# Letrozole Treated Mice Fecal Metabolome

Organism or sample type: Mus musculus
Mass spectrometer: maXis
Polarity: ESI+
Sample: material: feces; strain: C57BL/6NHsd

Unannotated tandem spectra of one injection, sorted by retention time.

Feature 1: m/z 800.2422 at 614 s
strong (>30%): 99.0728 117.0860 157.1179 175.1292 233.1729
medium (5-30%): 159.1366 177.1118 195.1446 210.1158 291.2144 349.2474 385.2427 389.2508 796.5114

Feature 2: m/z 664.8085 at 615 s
strong (>30%): 117.0873 175.1301 233.1725 291.2158
medium (5-30%): 133.0795 157.1190 177.1130 234.1767 244.1609 337.1042 391.2262 447.2881 477.2988 593.3868

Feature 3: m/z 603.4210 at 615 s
strong (>30%): 117.0854 175.1256 186.1198 215.1429 233.1734 389.2425 433.2747 438.2781 447.2880 491.3186 505.3270 549.3702 563.3741 603.4279

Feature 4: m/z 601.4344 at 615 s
strong (>30%): 117.0858 175.1286 226.9501 233.1695 389.2520 433.2707 447.2925 491.3171
medium (5-30%): 99.0746 157.1169 186.1176 291.2149 337.1051 549.3591

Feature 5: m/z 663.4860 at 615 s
strong (>30%): 117.0868 175.1302 233.1717 291.2131 505.3362
medium (5-30%): 115.0730 133.0821 157.1209 234.1756 337.1040 349.2543 433.2811 447.2912 516.3622

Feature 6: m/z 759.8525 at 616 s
strong (>30%): 117.0861 157.1193 175.1278 233.1729 291.2166 337.1084 447.2893
medium (5-30%): 99.0750 115.0693 215.1575 380.2388 445.2295 491.3179 757.5386

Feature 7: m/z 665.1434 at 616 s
strong (>30%): 117.0872 157.1194 175.1307 186.1187 233.1711 291.2145
medium (5-30%): 99.0760 115.0694 133.0850 234.1810 391.2281 447.2852 505.3361 621.4148

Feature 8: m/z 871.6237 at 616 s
strong (>30%): 115.0714 157.1170 175.1308 186.1213 215.1609 233.1742 244.1630 291.2115 331.2293 447.2904 505.3305 869.1403 871.6293
medium (5-30%): 389.2479

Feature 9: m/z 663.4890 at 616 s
strong (>30%): 115.0705 117.0873 157.1198 175.1291 186.1219 233.1717 291.2120
medium (5-30%): 215.1634 349.2560 389.2502 505.3364 507.3111 563.3756 593.3879

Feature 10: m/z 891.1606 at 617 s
strong (>30%): 99.0748 117.0862 157.1208 175.1293 186.1198 219.1561 233.1743 244.1593 273.1822 291.2140 505.3306 665.4413 891.1537
medium (5-30%): 159.1371

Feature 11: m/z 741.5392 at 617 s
strong (>30%): 117.0876 157.1177 175.1295 233.1709 291.2128
medium (5-30%): 115.0716 133.0795 137.1029 234.1743 292.2193 302.1996 447.2829 621.4196 737.5151

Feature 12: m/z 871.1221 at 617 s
strong (>30%): 99.0770 115.0726 117.0873 175.1295 186.1237 215.1393 233.1709 244.1644 273.1853 291.2155 447.2934 505.3338 868.6464 871.1259

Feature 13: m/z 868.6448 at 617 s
strong (>30%): 117.0897 157.1192 175.1292 186.1195 233.1716 291.2135 302.2027 367.2662 389.2480 447.2983 621.4164 868.6451
medium (5-30%): 159.1337 215.1405

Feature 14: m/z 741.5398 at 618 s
strong (>30%): 117.0867 157.1193 175.1291 233.1732
medium (5-30%): 115.0721 133.0821 177.1074 186.1203 201.1229 291.2108 447.2879 551.3393 709.4567 737.4977

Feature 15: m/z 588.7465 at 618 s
strong (>30%): 117.0874 186.1193 233.1713 291.2123 313.1922 331.2108 337.1052 389.2508 447.2950 505.3338 563.3726
medium (5-30%): 206.1383 365.1333 380.2394

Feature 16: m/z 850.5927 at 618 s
strong (>30%): 117.0882 157.1194 175.1302 233.1714
medium (5-30%): 99.0728 103.0723 115.0681 133.0822 177.1042 210.1147 215.1596 389.2719 655.4526 709.4822

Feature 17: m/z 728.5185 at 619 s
strong (>30%): 117.0885 157.1186 175.1292 233.1695 291.2148
medium (5-30%): 99.0746 115.0734 159.1353 215.1645 337.0998 405.2434 594.3922 725.4940 726.1564

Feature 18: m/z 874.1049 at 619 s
strong (>30%): 186.1203 233.1695 563.3737 871.1243 871.6274 872.1293 874.1029
medium (5-30%): 157.1177 175.1300 291.2126 302.2008 505.3378 621.4187 737.5073

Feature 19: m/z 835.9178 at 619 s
strong (>30%): 117.0880 175.1299 215.1601 233.1764 291.2134
medium (5-30%): 115.0721 133.0789 157.1181 159.1349 253.1569 337.1003 349.2605 465.3368 835.9150

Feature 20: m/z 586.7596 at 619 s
strong (>30%): 117.0872 157.1166 175.1272 331.2105 389.2480 409.2642 447.2913 467.3036 505.3326 563.3762
medium (5-30%): 233.1696 291.2127 390.2510 448.2994

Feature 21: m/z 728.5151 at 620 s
strong (>30%): 115.0695 117.0877 157.1183 175.1286 233.1709 726.1621
medium (5-30%): 133.0839 147.0975 176.1348 215.1602 291.2086 407.2982 535.3425 725.4871

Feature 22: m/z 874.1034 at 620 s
strong (>30%): 117.0881 186.1209 215.1439 273.1812 302.2034 505.3357 871.1196 871.6239 872.1270 874.1028
medium (5-30%): 157.1192 233.1709 447.2883 679.4601

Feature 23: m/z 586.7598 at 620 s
strong (>30%): 117.0887 157.1182 175.1308 233.1704 313.1959 371.2408 389.2504 429.2840 447.2873 448.2952 505.3323 563.3794
medium (5-30%): 255.1526 291.2083

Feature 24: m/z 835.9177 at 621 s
strong (>30%): 115.0716 117.0877 157.1186 175.1309 233.1741 291.2174
medium (5-30%): 87.0371 118.0894 159.1354 281.1936 381.2422 508.3406 834.2491 835.9178

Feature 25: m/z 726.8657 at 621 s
strong (>30%): 99.0755 115.0702 117.0851 157.1191 175.1310 215.1381 233.1738 291.2132 349.2564
medium (5-30%): 133.0812 215.1619 234.1802 297.1923 337.0993

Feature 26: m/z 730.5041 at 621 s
strong (>30%): 115.0722 117.0867 157.1204 175.1299 233.1729 291.2148
medium (5-30%): 99.0756 137.1022 206.1366 292.2153 333.1819 337.1042 624.3994 667.4161

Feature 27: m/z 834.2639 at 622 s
strong (>30%): 117.0869 157.1198 175.1293 233.1714
medium (5-30%): 99.0768 115.0733 118.0878 159.1382 177.1076 195.1455 215.1566 291.2128 349.2624 389.2933

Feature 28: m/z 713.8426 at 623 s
strong (>30%): 115.0719 117.0871 157.1194 175.1312 233.1705
medium (5-30%): 159.1356 186.1193 226.9444 234.1740 291.2141 477.2995 637.4193 676.4844 681.4326

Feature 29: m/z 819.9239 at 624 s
strong (>30%): 99.0760 117.0868 175.1302 233.1734 291.2148
medium (5-30%): 115.0733 133.0811 159.1331 205.1476 337.1034 475.3065 518.3422 681.4360 817.5513

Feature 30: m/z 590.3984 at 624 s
strong (>30%): 447.2907 505.3298 563.3762 587.5465 588.5518 590.3995
medium (5-30%): 117.0883 175.1291 186.1216 233.1741 313.1960 351.2252 380.2464 389.2522

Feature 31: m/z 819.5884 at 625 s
strong (>30%): 117.0872 157.1182 175.1300 233.1728
medium (5-30%): 99.0728 115.0730 133.0798 159.1342 215.1621 291.2162 407.3015 414.2680 446.2832 819.5930

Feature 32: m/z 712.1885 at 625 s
strong (>30%): 117.0863 157.1171 175.1299 233.1691 366.1370
medium (5-30%): 115.0692 159.1335 176.1304 177.1120 215.1604 291.2182 337.1011 365.1324 681.4453

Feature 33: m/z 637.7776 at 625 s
strong (>30%): 115.0701 117.0866 157.1208 175.1297 233.1728 389.2465 419.2571 424.2665 447.2918 477.3019 505.3313 535.3481 563.3787 621.4298

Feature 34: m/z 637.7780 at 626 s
strong (>30%): 117.0876 175.1292 186.1214 233.1710 291.2130 337.1014 365.1300 389.2500 419.2588 447.2900 477.3021 535.3422 563.3830 621.4136

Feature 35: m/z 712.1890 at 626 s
strong (>30%): 117.0875 157.1166 175.1282 233.1729 291.2115 365.1358 366.1370
medium (5-30%): 99.0746 115.0708 176.1350 215.1628 465.3404 563.3648 579.3703

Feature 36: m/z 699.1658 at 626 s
strong (>30%): 117.0875 157.1192 175.1291 233.1712 291.2126
medium (5-30%): 133.0837 226.9476 337.1021 424.2699 447.2892 477.3000 535.3410 593.3842 667.4214

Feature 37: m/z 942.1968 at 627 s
strong (>30%): 99.0742 115.0732 117.0863 157.1223 159.1356 175.1272 206.1382 215.1430 233.1738 291.2136 331.2400 349.2607 447.2840 942.1901

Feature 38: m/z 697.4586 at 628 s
strong (>30%): 117.0773 157.1070 159.1225 175.1145 233.1549 291.1897
medium (5-30%): 99.0690 115.0602 158.1093 206.1198 239.1214 447.2523 477.2690 621.3865

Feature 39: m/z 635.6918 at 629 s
strong (>30%): 115.0522 117.0689 157.0918 175.1019 186.0901 233.1344 291.1695 389.1889 447.2198 505.2514 563.2858
medium (5-30%): 395.1884 477.2251 535.2674

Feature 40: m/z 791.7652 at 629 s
strong (>30%): 117.0686 157.0939 175.1014 233.1352
medium (5-30%): 89.0396 99.0602 115.0517 133.0629 159.1092 177.0804 235.1169 244.1273 291.1644 371.1685

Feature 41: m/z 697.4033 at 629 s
strong (>30%): 115.0526 117.0677 157.0952 175.1024 233.1362
medium (5-30%): 99.0604 133.0602 186.0939 291.1698 419.1894 535.2672 551.2453 621.3322 651.3274

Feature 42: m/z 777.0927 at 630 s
strong (>30%): 117.0666 157.0933 175.1017 233.1395
medium (5-30%): 115.0543 159.1083 197.0797 355.0157 371.0367 372.0379 373.0371 429.0211 507.2307 774.4064

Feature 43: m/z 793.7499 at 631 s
strong (>30%): 117.0673 157.0949 175.0999 233.1373 291.1673
medium (5-30%): 115.0523 133.0606 159.1048 215.1310 217.0886 234.1414 349.2034 505.2575 792.1065

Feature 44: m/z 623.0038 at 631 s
strong (>30%): 115.0516 117.0666 157.0917 233.1329 291.1712 331.1559 375.1720 433.2071 447.2155 491.2365 505.2547 563.2931 607.3062 621.3159

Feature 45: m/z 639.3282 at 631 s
strong (>30%): 175.1011 419.1927 505.2498 621.3160 639.3326
medium (5-30%): 117.0670 157.0936 233.1373 361.1609 365.0750 389.1866 447.2224 477.2266 593.2896

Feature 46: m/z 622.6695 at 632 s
strong (>30%): 115.0511 117.0676 175.1029 233.1328 291.1694 337.0471 389.1896 433.2090 447.2171 491.2393 505.2502 549.2698 563.2905 607.3136

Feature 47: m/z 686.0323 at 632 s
strong (>30%): 117.0674 175.1018 233.1358 291.1681 419.1935 477.2228
medium (5-30%): 87.0278 133.0605 157.0913 173.0862 234.1396 429.0175 505.2430 563.2795

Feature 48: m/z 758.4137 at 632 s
strong (>30%): 117.0662 157.0953 175.1034 233.1348 445.1565 679.3456 755.7062
medium (5-30%): 87.0258 177.0784 234.1361 244.1216 291.1672 338.0609 737.3826

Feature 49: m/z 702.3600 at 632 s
strong (>30%): 115.0530 117.0678 157.0919 175.1007 186.0889 233.1359 291.1685 337.0457 365.0760 702.3604
medium (5-30%): 99.0591 133.0601 447.2219 679.3561

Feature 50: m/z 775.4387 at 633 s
strong (>30%): 117.0676 157.0924 175.1026 233.1342 291.1685
medium (5-30%): 99.0612 115.0546 147.0715 159.1115 215.1239 223.1161 283.1275 371.0348 709.3484

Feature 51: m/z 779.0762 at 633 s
strong (>30%): 115.0513 117.0684 157.0929 175.1018 233.1350 291.1679
medium (5-30%): 87.0264 133.0615 337.0447 389.1715 637.3111 755.3595 777.0906 779.0772

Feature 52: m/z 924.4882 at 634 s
strong (>30%): 157.0912 921.8690 922.5025 924.4904
medium (5-30%): 99.0629 115.0542 117.0688 175.0973 206.1021 215.1104 233.1333 291.1696 920.5395 922.0048

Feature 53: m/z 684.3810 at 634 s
strong (>30%): 117.0679 157.0947 175.1014 233.1338 291.1679 338.0511 365.0792 366.0793 367.0824
medium (5-30%): 99.0608 186.0899 391.1673 449.1949 665.3436

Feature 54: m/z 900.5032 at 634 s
strong (>30%): 117.0673 157.0923 175.1037 233.1340 273.1385 447.2213 505.2544 679.3462 898.0257 900.5026
medium (5-30%): 215.1033 291.1661 389.1971 587.4523

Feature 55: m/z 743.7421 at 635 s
strong (>30%): 117.0679 157.0918 175.1021 186.0908 233.1363 447.2229 621.3211 679.3488 737.3835
medium (5-30%): 115.0543 291.1639 496.2435 505.2489 563.2905

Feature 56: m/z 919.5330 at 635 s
strong (>30%): 157.0935 175.1026 215.1115 215.1318 233.1373 302.1550 919.5294
medium (5-30%): 117.0700 186.0901 244.1208 349.2005 357.7119 365.0736 466.7642

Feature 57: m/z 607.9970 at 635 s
strong (>30%): 117.0684 157.0951 175.1004 186.0867 233.1381 331.1573 337.0521 389.1903 429.2144 447.2209 505.2480 563.2921 565.2968
medium (5-30%): 351.1635

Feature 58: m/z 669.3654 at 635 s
strong (>30%): 117.0670 175.0981 186.0901 226.9126 233.1381 361.1663
medium (5-30%): 157.0740 157.0950 177.0871 191.0982 215.1275 291.1652 313.1492 563.2808

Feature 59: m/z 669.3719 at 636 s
strong (>30%): 117.0676 157.0912 175.1016 226.9140 233.1346
medium (5-30%): 133.0602 206.1014 291.1699 347.1438 405.1834 491.2373 505.2591 621.3178 637.3057

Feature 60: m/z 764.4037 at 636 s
strong (>30%): 115.0567 117.0684 133.0598 157.0943 175.1010 206.1043 233.1329 291.1713 349.1971 719.4117 720.4158 762.4314
medium (5-30%): 216.8897 255.1112

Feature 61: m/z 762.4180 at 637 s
strong (>30%): 115.0529 117.0679 157.0932 175.1028 233.1348 759.7339 760.0690
medium (5-30%): 89.0400 118.0717 197.0794 215.1302 291.1670 445.1602 695.3447

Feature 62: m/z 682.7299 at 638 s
strong (>30%): 337.0494 365.0760 366.0814
medium (5-30%): 115.0518 117.0688 157.0950 175.1013 233.1353 291.1661 338.0513 367.0804 447.2222 563.2786 679.3513

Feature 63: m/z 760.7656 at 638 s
strong (>30%): 117.0688 157.0935 175.1030 233.1370 291.1686 445.1554
medium (5-30%): 99.0604 115.0516 195.0983 226.9116 463.2153 465.2666 625.8233 723.3677

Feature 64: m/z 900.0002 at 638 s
strong (>30%): 117.0683 157.0936 175.1015 186.0918 215.1080 233.1343 244.1249 273.1400 291.1678 621.3167 679.3575 897.5195 898.0315 900.0052

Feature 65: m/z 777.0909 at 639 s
strong (>30%): 115.0553 117.0680 157.0931 175.1032 233.1340
medium (5-30%): 87.0253 133.0601 159.1072 177.0817 215.1295 226.9125 291.1737 407.2354 447.2123

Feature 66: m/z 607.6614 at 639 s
strong (>30%): 175.1008 233.1359 337.0500 389.1874 447.2196 505.2515 563.2863
medium (5-30%): 99.0603 117.0681 186.0913 291.1651 313.1445 467.2358 506.2508

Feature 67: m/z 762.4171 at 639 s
strong (>30%): 99.0595 115.0519 117.0689 157.0932 175.1022 233.1377 291.1694 445.1546
medium (5-30%): 87.0253 215.1280 234.1360 361.1597 759.3923 760.0649

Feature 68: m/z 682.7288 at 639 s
strong (>30%): 337.0483 365.0748 366.0799
medium (5-30%): 117.0686 157.0943 175.1006 177.0809 233.1333 338.0530 339.0547 367.0794 447.2230 505.2508
weak (<5%): 115.0528

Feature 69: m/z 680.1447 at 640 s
strong (>30%): 337.0488 365.0758
medium (5-30%): 338.0527 366.0775
weak (<5%): 117.0680 175.1011 233.1354 339.0591 367.0821

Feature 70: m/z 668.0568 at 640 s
strong (>30%): 117.0677 175.1021 233.1338
medium (5-30%): 157.0933 197.0775 215.1262 291.1681 389.1852 405.1804 491.2388 505.2510 563.2851 579.2762 621.3235

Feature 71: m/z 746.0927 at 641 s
strong (>30%): 115.0516 117.0674 157.0936 175.1018 233.1332 291.1682 447.2241
medium (5-30%): 87.0255 99.0585 133.0594 159.1060 273.1429 467.2285 505.2554

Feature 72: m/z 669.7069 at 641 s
strong (>30%): 117.0672 157.0929 175.1018 233.1347 563.2781
medium (5-30%): 115.0502 291.1681 389.1883 405.1825 447.2188 463.2104 505.2530 621.3152 637.3071

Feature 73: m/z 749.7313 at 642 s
strong (>30%): 115.0522 117.0665 157.0936 175.0996 233.1335 291.1715
medium (5-30%): 87.0250 99.0610 133.0598 186.0920 206.1042 234.1396 391.1667 521.2488

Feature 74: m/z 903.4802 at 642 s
strong (>30%): 117.0678 157.0918 175.1020 186.0908 215.1065 244.1228 273.1442 389.1892 505.2503 737.3834 899.9981 900.4966 901.0044 903.4855

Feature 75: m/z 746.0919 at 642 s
strong (>30%): 115.0527 117.0675 157.0923 175.1009 233.1358 291.1674
medium (5-30%): 177.0773 349.1978 389.1857 409.2027 438.2134 505.2494 695.3372 737.3864

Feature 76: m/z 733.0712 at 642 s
strong (>30%): 115.0544 117.0668 157.0935 175.0990 233.1354 291.1677
medium (5-30%): 133.0607 215.1320 226.9124 363.1387 389.1830 405.1846 556.3194 621.3195

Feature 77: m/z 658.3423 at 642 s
strong (>30%): 117.0674 175.0999 233.1326 447.2216 658.3474
medium (5-30%): 115.0514 177.0841 226.9140 361.1602 389.1862 395.1881 535.2681 563.2746 651.3272

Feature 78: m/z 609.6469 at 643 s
strong (>30%): 389.1878 563.2876 609.6479
medium (5-30%): 115.0530 117.0675 175.1001 186.0904 233.1365 291.1691 337.0490 351.1661 409.2034 447.2213 505.2531

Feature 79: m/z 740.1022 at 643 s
strong (>30%): 115.0528 117.0676 157.0946 175.1017 215.1093 233.1318 244.1217 291.1675 349.2038 389.1887 505.2588 563.2854 621.3183 737.3815

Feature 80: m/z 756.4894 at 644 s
strong (>30%): 115.0614 117.0771 157.1068 175.1155 233.1538
medium (5-30%): 99.0691 215.1411 244.1428 291.1928 409.2269 445.1986 621.3744 723.4508 737.4335

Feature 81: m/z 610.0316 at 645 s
strong (>30%): 337.0770 389.2205 447.2547 505.2910 563.3345 610.0297
medium (5-30%): 117.0768 175.1151 233.1564 331.1876 380.2144 409.2336 448.2563 496.2856

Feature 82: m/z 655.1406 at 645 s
strong (>30%): 337.1027 338.1061
medium (5-30%): 117.0871 175.1300 233.1712 339.1098 447.2921 505.3323 621.4196 651.4285
weak (<5%): 186.1225 291.2114 419.2604 477.2991

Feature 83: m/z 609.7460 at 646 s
strong (>30%): 117.0880 175.1292 233.1733 389.2524 447.2923 505.3347 563.3764 609.7447
medium (5-30%): 186.1210 197.1108 337.1039 351.2259 438.2828 564.3781

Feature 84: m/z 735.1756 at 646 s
strong (>30%): 115.0707 117.0878 157.1206 175.1307 177.1076 233.1726 291.2148 507.3107
medium (5-30%): 185.1124 419.2592 421.2346 505.3274 695.4655 709.4759

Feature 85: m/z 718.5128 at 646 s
strong (>30%): 157.1173 175.1287 233.1713 291.2148 337.1023 651.4273
medium (5-30%): 117.0845 215.1611 230.1498 405.2428 438.2872 463.2862 477.2968 716.8102

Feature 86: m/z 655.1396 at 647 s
strong (>30%): 337.1030 338.1064
medium (5-30%): 117.0866 157.1200 175.1303 186.1200 233.1722 339.1102 419.2615 447.2921 505.3373 535.3463 563.3748 651.4275

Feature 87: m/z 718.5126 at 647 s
strong (>30%): 99.0733 117.0873 157.1199 175.1301 233.1703 291.2151 347.1950
medium (5-30%): 115.0700 159.1366 226.9464 435.2571 446.7852 477.3010 609.3785

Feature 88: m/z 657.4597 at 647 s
strong (>30%): 117.0859 157.1182 175.1298 233.1726 291.2132 419.2602 447.2908 535.3410 563.3685 621.4262
medium (5-30%): 205.1403 389.2527 477.3048 505.3357

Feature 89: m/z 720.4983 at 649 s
strong (>30%): 99.0764 117.0871 157.1209 175.1290 233.1705 651.4329
medium (5-30%): 101.0914 115.0717 201.1323 291.2136 623.4059 637.4080 679.4560 709.4755

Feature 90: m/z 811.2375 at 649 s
strong (>30%): 115.0711 117.0865 157.1187 175.1292 233.1729
medium (5-30%): 99.0766 177.1098 215.1628 291.2199 349.2536 365.1334 808.2098 809.5999 811.2405

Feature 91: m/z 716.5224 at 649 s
strong (>30%): 117.0873 157.1176 175.1288 233.1724 291.2143
medium (5-30%): 99.0772 115.0677 133.0833 234.1738 337.1071 447.2910 563.3729 637.4105 681.4450
